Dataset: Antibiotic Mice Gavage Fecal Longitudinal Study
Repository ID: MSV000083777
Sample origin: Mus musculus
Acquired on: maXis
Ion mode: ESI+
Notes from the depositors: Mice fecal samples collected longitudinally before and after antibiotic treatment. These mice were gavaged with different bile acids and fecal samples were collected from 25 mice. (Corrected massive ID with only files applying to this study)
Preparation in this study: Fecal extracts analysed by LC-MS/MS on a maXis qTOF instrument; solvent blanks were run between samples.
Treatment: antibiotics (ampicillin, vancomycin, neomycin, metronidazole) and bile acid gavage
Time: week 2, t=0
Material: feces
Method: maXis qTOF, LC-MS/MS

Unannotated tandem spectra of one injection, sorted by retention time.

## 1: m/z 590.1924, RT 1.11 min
strong (>30%): 172.071 348.103
medium (5-30%): 141.016 173.074 349.099 126.081 128.044 205.125 339.128 199.067 189.117 163.061 194.068 286.093 204.083 285.114
weak (<5%): 347.272 148.058 172.034 113.023 245.084 365.165 161.075 86.096 116.074 248.058 324.087 348.181

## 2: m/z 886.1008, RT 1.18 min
strong (>30%): 265.079
medium (5-30%): 644.008 204.082 266.071 172.069 149.033 147.043 257.117 342.129 540.081 133.049 330.088 551.290 266.006 783.299 243.140 163.055 138.054

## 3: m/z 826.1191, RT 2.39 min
strong (>30%): 622.032 188.071
medium (5-30%): 205.100 138.055 204.087 623.031 274.095 168.060 206.099 121.027 168.039 292.094 146.059
weak (<5%): 366.132 621.944

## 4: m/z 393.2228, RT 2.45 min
strong (>30%): 230.136 212.125 196.130
medium (5-30%): 198.111 150.087 309.178 128.104 158.060 86.095 216.120 120.079 138.057 164.104 129.105 100.037 180.104 194.119 151.094 203.082 171.067 126.053 127.037 231.135 263.171 135.079 98.097 108.044 214.142

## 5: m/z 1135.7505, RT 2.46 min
strong (>30%): 292.101 274.092 366.137 657.234
medium (5-30%): 204.084 367.142 658.245 1077.424 293.109 528.187 205.096 366.036 454.158 455.171 660.255 659.241 529.207
weak (<5%): 820.283 205.081 167.031 186.074 641.239 657.144

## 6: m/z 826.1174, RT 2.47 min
strong (>30%): 622.024
medium (5-30%): 188.072 205.094 623.031 621.964 204.088 97.028 362.162 116.079 168.062 186.074 364.095 351.167 115.087 366.152 224.102 496.226 357.145 551.285 143.036 720.786 351.119 127.035 104.119 223.103 265.093 495.136 261.093

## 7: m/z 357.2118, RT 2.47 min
strong (>30%): 178.073
medium (5-30%): 224.074 224.136 154.069 135.095 187.054 138.089 163.059 226.038 179.065 135.030 130.073 208.106 232.093 244.062 199.185 283.089 295.081 194.114 225.063 196.134 224.038 238.083 111.099 134.087

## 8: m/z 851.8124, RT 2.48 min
strong (>30%): 274.091 204.085 366.138 292.102
medium (5-30%): 229.155 168.066 367.140 186.076 205.087 293.103 167.030 275.092 163.063 145.047 138.053 657.236
weak (<5%): 214.067 368.135 169.064

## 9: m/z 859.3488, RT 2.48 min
strong (>30%): 204.086 366.138 704.348 163.061
medium (5-30%): 173.093 325.110 528.191 274.092 501.255 205.092 292.098 705.353 366.099 367.143 168.066 532.260 138.051 529.204 127.059 197.042
weak (<5%): 274.135 145.049 186.071 274.154 275.098 657.232 616.771 690.258

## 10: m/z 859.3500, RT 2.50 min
strong (>30%): 204.086 163.060 704.347 366.139
medium (5-30%): 173.091 705.347 325.111 528.195 168.064 454.218 532.259 145.049 274.140 501.268 186.075 367.143 690.243 205.089 535.246 431.208 138.055 454.718
weak (<5%): 852.298 706.356 533.264 529.191 368.145 228.131

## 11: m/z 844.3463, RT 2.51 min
strong (>30%): 204.086 163.059 704.351 366.140
medium (5-30%): 295.100 173.091 705.337 186.074 532.263 325.114 367.148 145.048 138.056 274.135 229.070 205.096 431.199 706.362
weak (<5%): 164.072 501.279 480.266 535.750 326.135 187.083 146.053 686.332

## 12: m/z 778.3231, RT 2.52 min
strong (>30%): 204.085 163.059 704.347
medium (5-30%): 173.090 532.262 705.350 366.139 145.048 168.063 126.053 274.141 186.076 501.268 205.088 431.209 329.184 367.142 528.194
weak (<5%): 454.218 502.276

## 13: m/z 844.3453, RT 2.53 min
strong (>30%): 204.086 704.345 163.059 366.138
medium (5-30%): 173.089 186.074 205.089 325.113 168.064 705.348 528.188 454.217 295.101 706.350 145.052 274.141 529.192 164.063 324.130 85.031 127.041 690.229 454.719 225.118
weak (<5%): 705.295 138.058 368.139 367.139

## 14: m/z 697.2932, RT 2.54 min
strong (>30%): 324.136 368.129
medium (5-30%): 204.085 325.137 307.114 369.128 174.059 173.088 308.118 163.060 209.090 175.089

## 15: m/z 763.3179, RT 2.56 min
strong (>30%): 204.086 368.126 324.135 163.060 173.090
medium (5-30%): 704.350 205.089 532.265 138.055 168.062 145.051 366.132 274.138 431.209 127.037 501.265 325.139 186.075 705.340 369.131 307.113 295.104 735.337 164.063 160.038 326.136
weak (<5%): 329.182 169.067

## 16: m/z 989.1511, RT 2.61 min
strong (>30%): 324.137 368.127
medium (5-30%): 307.112 325.139 106.067 209.093 369.131 326.135 175.085 151.087
weak (<5%): 366.135 279.116

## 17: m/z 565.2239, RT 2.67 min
strong (>30%): 134.095 197.128
medium (5-30%): 135.101 195.110 385.159 198.129 315.117 151.120 349.139 213.124 265.115 243.111 196.066 189.097 233.086 216.096 195.020 257.028 128.085
weak (<5%): 136.074 185.041 194.080 341.128 242.084 488.200 377.182 119.090 132.042

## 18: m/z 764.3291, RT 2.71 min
strong (>30%): 213.121 324.135
medium (5-30%): 368.127 214.125 307.111 284.165 397.212
weak (<5%): 209.097 369.130 168.065 325.135 229.128

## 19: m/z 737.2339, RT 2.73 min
strong (>30%): 324.136 307.110
medium (5-30%): 325.140 175.086 191.086 368.124 151.087 174.057 106.066 160.043 308.113 279.114 189.069 209.094 306.126 326.141
weak (<5%): 369.135 176.091 208.057

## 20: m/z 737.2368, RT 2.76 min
strong (>30%): 324.137 307.111
medium (5-30%): 368.129 325.140 204.085 279.117 106.067 192.068 175.088 208.059 280.129 191.086 209.085 174.058 281.114 151.083 201.120 368.093 397.022 116.071 190.050 279.094 138.058 369.129 432.659 205.078 593.264 376.100

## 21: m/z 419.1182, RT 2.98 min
strong (>30%): 151.039
medium (5-30%): 159.090 120.083 111.075 308.162 152.040 129.070 169.079 207.061 128.056 175.117 264.132 240.126 144.078 188.090 225.118 130.083 213.123 130.049 189.074 95.059 199.120 166.077 381.204 167.066 338.135 124.086 109.033

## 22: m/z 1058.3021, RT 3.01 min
strong (>30%): 144.101
medium (5-30%): 100.075 145.100 725.737 367.142 724.726 163.075 622.019 266.104 539.162 968.611 126.096 326.166 698.225 966.861 309.087
weak (<5%): 127.042 229.063 366.140 341.144 204.090 309.246 490.139 502.314 135.083 315.151 201.128 392.179

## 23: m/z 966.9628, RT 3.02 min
strong (>30%): 144.100
medium (5-30%): 100.077 145.103 118.083 204.080 177.053 366.139 306.151 441.107 127.075 162.113 459.156
weak (<5%): 205.092 113.063 441.138 83.049 101.080 613.125 425.144 126.082 227.101 647.754 240.082 484.165 191.056

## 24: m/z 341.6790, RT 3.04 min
strong (>30%): 110.072
medium (5-30%): 86.096 324.130 306.122 252.105 249.095 156.077 235.082 177.053 201.126 253.093 267.108 127.051 159.075 261.102 152.074 136.075 111.073 246.153 141.067 270.121 137.063 221.097 194.093 307.134
weak (<5%): 130.048 93.044 207.087

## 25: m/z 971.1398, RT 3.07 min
strong (>30%): 622.029 350.116
medium (5-30%): 106.065 192.047 160.043 351.118 623.033 174.055 352.112
weak (<5%): 211.071

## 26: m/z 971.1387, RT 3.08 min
strong (>30%): 622.030 350.115
medium (5-30%): 106.065 174.054 351.119 160.042 623.035 192.048
weak (<5%): 191.081 352.119

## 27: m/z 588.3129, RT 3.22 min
strong (>30%): 213.122 310.175
medium (5-30%): 166.061 268.081 279.149 195.114 251.146 261.134 214.127 311.176 376.198 126.054 227.125 146.059 110.070 196.113 249.134 174.051 106.065 138.065 163.047 233.141 245.136 228.172 218.128
weak (<5%): 280.149 588.314 124.038

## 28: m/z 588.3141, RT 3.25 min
strong (>30%): 310.176 213.123
medium (5-30%): 279.143 311.179 166.059 130.053 174.051 251.150 214.126 110.069 280.149 249.135 278.128 146.057 277.132 167.063 308.162 305.125 116.075 331.177 124.038 175.077 187.112 194.117 359.100 320.160 413.220 184.050

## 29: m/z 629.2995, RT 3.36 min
strong (>30%): 213.121
medium (5-30%): 214.129 310.174 147.049 627.216 208.105 205.088 116.069 106.071 250.076 539.292 201.054
weak (<5%): 327.166 177.055 309.153 539.256 245.183 356.136 411.178 591.250

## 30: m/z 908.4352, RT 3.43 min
strong (>30%): 506.261
medium (5-30%): 389.179 507.265 908.437 605.327 304.112 286.103 246.150 261.122 145.053 493.279 385.173 340.180 127.035 390.183 494.283 229.124 307.088 213.120 207.068
weak (<5%): 508.260 493.228 599.183 314.170 481.192 529.150 238.119 475.242

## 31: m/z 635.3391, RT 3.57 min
strong (>30%): 263.139 227.136 116.068 199.141 120.079 295.167
medium (5-30%): 160.041 265.152 293.144 374.205 440.207 323.164 167.084 200.146 215.144 331.199 171.151 147.075 264.151 177.055 228.144 130.081 259.139 313.179 253.152 279.127 301.096 132.077

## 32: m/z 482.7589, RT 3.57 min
strong (>30%): 187.144 215.137 209.081
medium (5-30%): 177.054 425.211 213.083 147.114 160.041 308.199 145.025 175.118 216.144 210.087 444.218 164.107 181.087 220.093 136.077 170.057 149.060 188.153 301.155 185.089 300.123 251.136 143.115 201.100 156.075

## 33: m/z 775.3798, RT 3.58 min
strong (>30%): 214.117 186.123 160.042
medium (5-30%): 327.204 350.114 456.249 215.122 775.389 420.210 351.118 214.092 169.096 426.227 666.337 305.184 299.208 390.161 147.114 352.107 454.226 187.126 186.096 213.123 267.114 756.339 455.241 178.056 310.170

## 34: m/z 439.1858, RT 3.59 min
strong (>30%): 184.073 147.044 206.117 323.089 256.059 201.055
medium (5-30%): 204.099 294.216 104.107 213.127 291.063 265.088 185.076 177.052 207.117 202.058 202.087 292.067 136.074 145.028 238.092 125.000 187.109 296.107 120.083 206.078 266.121 316.130

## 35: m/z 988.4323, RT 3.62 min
strong (>30%): 639.323 621.313 585.291 263.138
medium (5-30%): 640.327 622.314 555.280 586.294 470.227 323.159 377.190 160.043 350.115 359.180 556.283 477.269 506.246 641.328 524.257 440.221 488.238 471.228 603.302
weak (<5%): 541.262 623.319

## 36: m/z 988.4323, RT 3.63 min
strong (>30%): 639.327 621.313 585.293 640.330 555.283 263.138
medium (5-30%): 622.321 470.226 377.192 160.044 359.183 477.266 586.296 350.115 323.160 556.286 488.235 341.169 264.141 362.208 506.247 440.220 541.264 641.325 524.259 426.205 471.245 293.154

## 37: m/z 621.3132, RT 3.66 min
strong (>30%): 540.005 477.985 558.016 263.137
medium (5-30%): 393.970 177.054 475.994 295.165 415.969 413.973 455.987 207.063 313.177 351.963 265.152 293.147 323.163 331.951 116.069 541.012 391.971 213.123 220.123 395.966 249.129 120.082 125.994 251.137

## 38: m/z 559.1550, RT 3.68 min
strong (>30%): 162.054
medium (5-30%): 190.050 177.051 208.057 146.058 163.056 169.130 221.128 86.094 160.044 197.135 185.093 191.056 215.140 110.071 213.121
weak (<5%): 192.071 214.150 284.156 247.149

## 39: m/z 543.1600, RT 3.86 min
strong (>30%): 146.059 174.053
medium (5-30%): 192.069 147.058 162.056 177.058 191.066 208.061
weak (<5%): 239.173 109.028

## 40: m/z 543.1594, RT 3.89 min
strong (>30%): 146.060 174.051
medium (5-30%): 162.053 192.069 177.053 187.101 147.062 197.127 213.121 540.322 208.060 320.201 174.076 205.095 147.043 239.171 319.204 541.333
weak (<5%): 106.064 130.085 175.062 110.070 361.178 145.048 267.171 187.080 203.183

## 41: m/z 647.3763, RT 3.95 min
strong (>30%): 273.158 229.155 165.089 245.164
medium (5-30%): 386.244 217.168 213.123 177.055 116.070 247.125 261.159 184.072 263.135 162.059 360.213 274.149 203.100 388.202 417.170 311.181 227.175 247.093 233.163 194.129 171.129 194.149 419.204 190.048

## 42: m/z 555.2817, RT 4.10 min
strong (>30%): 136.039 265.153
medium (5-30%): 555.283 137.044 221.128 511.253 146.061 181.046 162.058 215.054 167.077 177.051 120.082 213.114 118.087 263.136 183.117 207.115 149.090 48.913 360.223 293.150 267.184 291.073 337.107 301.212 187.111
weak (<5%): 204.095

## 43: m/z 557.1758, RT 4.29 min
strong (>30%): 146.060 174.054
medium (5-30%): 554.240 222.077 162.054 192.066 555.249 136.037 177.053 537.245 208.061 126.023 155.105 120.079 269.187 536.236 271.163 190.058 163.060 435.189 398.201 86.058 149.093 197.130 462.264 145.104 149.137 161.131

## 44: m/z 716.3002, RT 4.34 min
strong (>30%): 716.304
medium (5-30%): 554.242 178.060 233.127 289.154 294.115 462.257 160.040 197.082 555.256 520.258 536.239 491.244 338.140 127.042 157.108 186.080 337.063 450.264
weak (<5%): 433.178 597.305 177.041 155.082 391.085 229.158 556.261 116.070 136.077

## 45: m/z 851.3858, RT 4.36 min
strong (>30%): 177.056 265.154 441.203 411.193 235.143
medium (5-30%): 178.059 442.203 291.134 412.196 266.158 236.142 147.045 261.119
weak (<5%): 247.148

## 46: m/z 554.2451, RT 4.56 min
strong (>30%): 554.249
medium (5-30%): 536.232 295.181 184.068 147.994 177.063 178.055 299.188 175.037 537.246 264.206 420.241 462.268 538.241 168.136 502.275
weak (<5%): 249.155 324.198 179.091 180.064 407.297 180.109 203.075 500.219 163.972 156.109 376.180 413.284

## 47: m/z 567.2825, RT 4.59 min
strong (>30%): 261.124
medium (5-30%): 200.109 197.110 262.127 259.102 554.245 135.123 145.029 201.062 192.058 198.087 110.072 313.184 195.111 287.121 147.058 148.122 441.232 238.089 383.158 184.067 305.149 440.233 162.056 209.123 120.076 305.188 144.082

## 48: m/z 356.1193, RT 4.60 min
strong (>30%): 160.042 114.037 106.065
medium (5-30%): 174.057 201.065 173.072 175.086 132.082 191.089 213.063 259.076 163.086 87.024 110.072 215.083 279.117 157.077
weak (<5%): 118.061 333.090 143.056 227.120 188.091 216.081 251.118 325.074 128.056

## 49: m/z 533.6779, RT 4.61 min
strong (>30%): 160.042 333.089 324.136
medium (5-30%): 462.266 106.065 381.155 174.057 201.066 514.216 191.084 114.038 161.044 334.116 463.271 279.114 208.106 259.072 213.066 173.073 325.140 307.107
weak (<5%): 337.249 175.084 146.064 382.162 515.212

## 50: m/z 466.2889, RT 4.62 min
strong (>30%): 466.293 177.091
medium (5-30%): 420.283 137.059 464.282 275.169 177.055 161.056 244.171 189.090 247.174 136.059 156.071 257.135 163.074 211.150 449.269 421.279 255.122 307.148 203.101 110.070 181.095 99.090 119.084 227.142 151.114 449.244

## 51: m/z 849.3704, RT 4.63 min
strong (>30%): 177.055 439.187 615.234 585.223 323.091 440.195 411.192
medium (5-30%): 587.245 586.229 147.042 616.234 412.199 849.366 324.093 413.277 326.227 145.032 190.052 178.055 413.210 218.117 148.060 721.384 422.160 585.174 282.182 207.055 439.096
